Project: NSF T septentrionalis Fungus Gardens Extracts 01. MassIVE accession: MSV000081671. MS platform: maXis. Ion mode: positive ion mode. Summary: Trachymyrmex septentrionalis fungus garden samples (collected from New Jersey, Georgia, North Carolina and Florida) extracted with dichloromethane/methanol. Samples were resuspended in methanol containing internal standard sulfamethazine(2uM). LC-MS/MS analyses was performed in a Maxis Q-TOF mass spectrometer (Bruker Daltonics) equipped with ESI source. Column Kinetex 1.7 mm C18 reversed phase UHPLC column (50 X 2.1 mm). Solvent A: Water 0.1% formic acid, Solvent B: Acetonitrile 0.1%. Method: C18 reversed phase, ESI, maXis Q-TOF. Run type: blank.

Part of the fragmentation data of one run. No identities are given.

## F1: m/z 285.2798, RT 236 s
++++, >50%: 188.9306, 250.0754, 225.0816, 268.9495, 231.0530, 248.9944.

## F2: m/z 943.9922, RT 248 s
++++, >50%: 943.9934. ++, 5-20%: 480.4726, 651.9335, 498.5629, 509.5021, 901.9981, 424.4682, 433.4869, 764.8283, 441.1172, 348.9751. +, <5%: 830.2894, 498.4900, 627.8598, 941.0078, 376.7120, 656.1187, 507.4905.

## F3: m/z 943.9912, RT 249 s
++++, >50%: 943.9946. ++, 5-20%: 498.4893, 424.4675, 902.0193. +, <5%: 592.7259, 789.9811, 451.5112, 480.4738, 506.4921, 766.9365, 685.2042, 545.9832, 405.9140, 730.8045, 658.8535, 360.2163, 696.0503, 732.8236.

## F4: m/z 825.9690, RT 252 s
++++, >50%: 825.9753. +++, 20-50%: 528.1761, 542.9437. ++, 5-20%: 477.8770, 823.0300, 557.2173, 571.9962, 642.1776, 590.8460, 581.9327, 438.0927, 494.7586, 715.2035, 576.8279, 636.6398, 822.0077, 543.9608, 627.8872.

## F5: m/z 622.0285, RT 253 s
++++, >50%: 622.0264. +++, 20-50%: 540.0023. ++, 5-20%: 475.9820, 269.9302, 430.8185, 285.0083, 345.8732, 530.0064, 460.8847, 469.2138, 248.0658, 338.1014, 477.9775, 549.3500, 462.1473, 406.4701, 416.9885, 295.0286.

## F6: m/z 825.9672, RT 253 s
++++, >50%: 825.9648. +++, 20-50%: 822.0060. ++, 5-20%: 738.9338, 544.7983, 555.0350, 350.8820, 581.9488, 462.8484, 731.8693, 693.9525, 437.0552, 640.4962, 333.1495, 260.9150, 568.8862, 559.9393, 401.9106, 811.8218.

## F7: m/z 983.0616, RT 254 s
++++, >50%: 922.0161. ++, 5-20%: 943.9864, 475.4879, 481.3763, 406.3666, 532.7425, 796.8539, 744.3646, 923.0099, 684.9755, 648.7560, 809.8571, 885.8957, 893.2053, 773.8917, 887.7474, 831.8239, 693.4428.

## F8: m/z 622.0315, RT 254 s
++++, >50%: 622.0319. ++, 5-20%: 291.9352, 539.9922, 232.1643, 558.0115, 316.8354, 460.9406, 386.4773, 434.9952, 327.9623, 295.1240, 491.1496, 507.2260, 368.8875, 481.9255, 242.9919, 385.3664, 390.0724.

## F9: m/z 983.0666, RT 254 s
++++, >50%: 922.0148. +++, 20-50%: 373.4279. ++, 5-20%: 801.8403, 447.8976, 429.0895, 552.0862, 943.9888, 923.0417, 735.3961, 670.6720, 437.7791, 656.9963, 782.9103, 438.8836, 741.8909, 477.8593, 543.9152, 694.5473.

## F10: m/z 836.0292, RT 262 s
++++, >50%: 807.9974. +++, 20-50%: 576.5250, 575.4951. ++, 5-20%: 716.4186, 676.7386, 600.9802, 287.1289, 518.8526, 809.0150, 603.8758, 633.8610, 642.8445, 334.8916, 499.9247, 340.8887, 573.9996, 650.0833, 730.8676.

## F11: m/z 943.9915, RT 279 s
++++, >50%: 943.9897. ++, 5-20%: 643.0914, 498.4911, 318.9918, 737.0981, 722.9839, 647.9882, 693.2086, 461.5189, 461.1037, 684.9171, 706.2496, 601.6754, 867.2241, 802.7344, 792.7770, 807.0597, 736.9219.

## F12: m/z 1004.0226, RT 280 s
++++, >50%: 943.9952. +++, 20-50%: 944.9985, 946.0200. ++, 5-20%: 790.1541, 608.7878, 498.7077, 522.5862, 831.6785, 720.8852, 699.6932, 590.7713, 472.5705, 696.2009, 852.6688, 992.4868, 921.9366, 923.0116, 445.1382.

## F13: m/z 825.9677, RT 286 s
++++, >50%: 825.9678. ++, 5-20%: 652.2570, 515.4890, 822.0214, 680.9999, 729.0421, 316.9480, 776.0930, 653.6492, 570.9995, 791.3870, 339.8886, 788.9084, 622.0225, 791.1634, 560.8779, 669.7896, 608.9542.

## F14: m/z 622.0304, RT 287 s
++++, >50%: 622.0218. ++, 5-20%: 551.8959, 376.0198, 395.4854, 394.7463, 469.7239, 538.0095, 394.0630, 475.9923, 433.0827, 384.8338, 415.9699, 560.2760, 502.0443, 502.9917, 374.8460, 362.0362, 359.0638.

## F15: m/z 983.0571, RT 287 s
++++, >50%: 922.0162. +++, 20-50%: 923.0079. ++, 5-20%: 924.0188, 233.0699, 424.8588, 432.8566, 485.0542, 531.0057, 406.9019, 775.9693, 509.9658, 541.2196, 796.8580, 675.0367, 425.4619, 611.8076, 901.0375, 828.7974.

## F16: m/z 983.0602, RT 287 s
++++, >50%: 922.0090. ++, 5-20%: 473.8983, 403.1346, 752.6029, 848.0927, 666.6370, 572.7411, 842.9953, 944.0045, 747.0117, 924.0197, 636.0930, 923.0487, 279.1606, 802.2436, 776.5430, 532.9252, 748.6826.

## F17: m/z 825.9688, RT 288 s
++++, >50%: 825.9643. ++, 5-20%: 214.8677, 303.0006, 629.8233, 646.6486, 337.8956, 553.8395, 661.9669, 808.9613, 824.0605, 658.7380, 706.9805, 606.8388, 672.3415, 339.8711, 514.0668, 614.7979, 683.9061.

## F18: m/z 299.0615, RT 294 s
++++, >50%: 283.0295, 299.0632. +++, 20-50%: 281.0505, 284.0307, 266.0163, 207.0357, 265.0150. ++, 5-20%: 257.0695, 199.9771, 283.0670, 267.9983, 191.0110, 255.1598, 297.0965, 181.0998, 286.0201, 266.9932, 248.9936.

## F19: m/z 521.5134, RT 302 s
++++, >50%: 377.4601, 442.4857, 451.4968, 368.9578. +++, 20-50%: 330.9643, 289.0361, 321.9655, 395.9823, 403.0528, 219.1389, 324.7762, 407.0419, 483.0587, 248.9187, 378.9607, 423.0931, 461.0035, 340.8727.

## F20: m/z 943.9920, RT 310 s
++++, >50%: 943.9908. ++, 5-20%: 902.0072, 682.6144, 808.0129. +, <5%: 451.4902, 371.1313, 507.5246, 394.8155, 662.6140, 720.3173, 539.8912, 824.4430, 677.9766, 918.8121, 607.1252, 631.7048, 804.3641, 343.0039.

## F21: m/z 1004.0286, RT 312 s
++++, >50%: 943.9925. ++, 5-20%: 945.0131, 461.2092, 952.0695, 700.3320, 565.8831, 944.9646, 277.1385, 797.8795, 612.4043, 934.5895, 193.0822, 474.2121, 967.2651, 819.1165, 935.0096, 480.9670, 706.9263.

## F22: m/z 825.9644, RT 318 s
++++, >50%: 825.9594. +++, 20-50%: 822.0264. ++, 5-20%: 291.1143, 492.7586, 585.1112, 251.1322, 494.9967, 543.6004, 544.9606, 229.0630, 466.0929, 622.0010, 358.7974, 511.6575, 297.9637, 463.9145, 654.7148, 185.0392.

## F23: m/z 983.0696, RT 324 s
++++, >50%: 922.0162. +++, 20-50%: 923.0204, 471.1208, 802.9957. ++, 5-20%: 944.0091, 505.9599, 482.6750, 444.8714, 804.5645, 496.9802, 848.0663, 473.0051, 938.3066, 635.8231, 807.3730, 496.0161, 533.7972, 824.9343.

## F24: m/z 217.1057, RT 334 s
++++, >50%: 194.5929, 184.1046, 183.1078.

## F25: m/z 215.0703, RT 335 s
++++, >50%: 212.1037, 184.1148, 162.9721. +++, 20-50%: 198.1487.

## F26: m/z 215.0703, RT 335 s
++++, >50%: 184.1147, 212.1001, 196.1319, 166.9810. +++, 20-50%: 179.0666.

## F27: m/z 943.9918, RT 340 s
++++, >50%: 943.9936. ++, 5-20%: 507.5000, 901.9961, 279.0348, 487.0083, 682.6307, 433.4815, 565.2144, 501.0951, 538.4623, 552.7253, 747.4716, 872.9489, 614.1772, 632.7147, 636.7673, 904.3375, 434.9321.

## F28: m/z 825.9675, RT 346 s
++++, >50%: 825.9653. ++, 5-20%: 257.9610, 689.2578, 443.0475, 638.9250, 640.8931, 448.8359, 370.1949, 618.6876, 590.9503, 749.0464, 364.9962, 301.0199, 654.7006, 613.9955, 441.0625, 823.0184, 808.3660.

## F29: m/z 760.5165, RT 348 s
++++, >50%: 575.5009. +++, 20-50%: 576.5078, 533.7631, 337.2731. ++, 5-20%: 328.9261, 393.2462, 239.2410, 508.0835, 544.9456, 460.7396, 281.1362, 425.8580, 510.0127, 498.8719, 553.0580, 757.5704, 313.2740, 644.6641.

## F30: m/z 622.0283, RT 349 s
++++, >50%: 622.0259. ++, 5-20%: 278.9444, 367.0461, 523.0732, 565.1339, 411.0484, 459.0912, 460.8869, 444.8295, 281.2119, 396.9845, 239.0363, 537.0177, 431.2028, 333.2944, 225.9808, 380.2597, 522.1776.
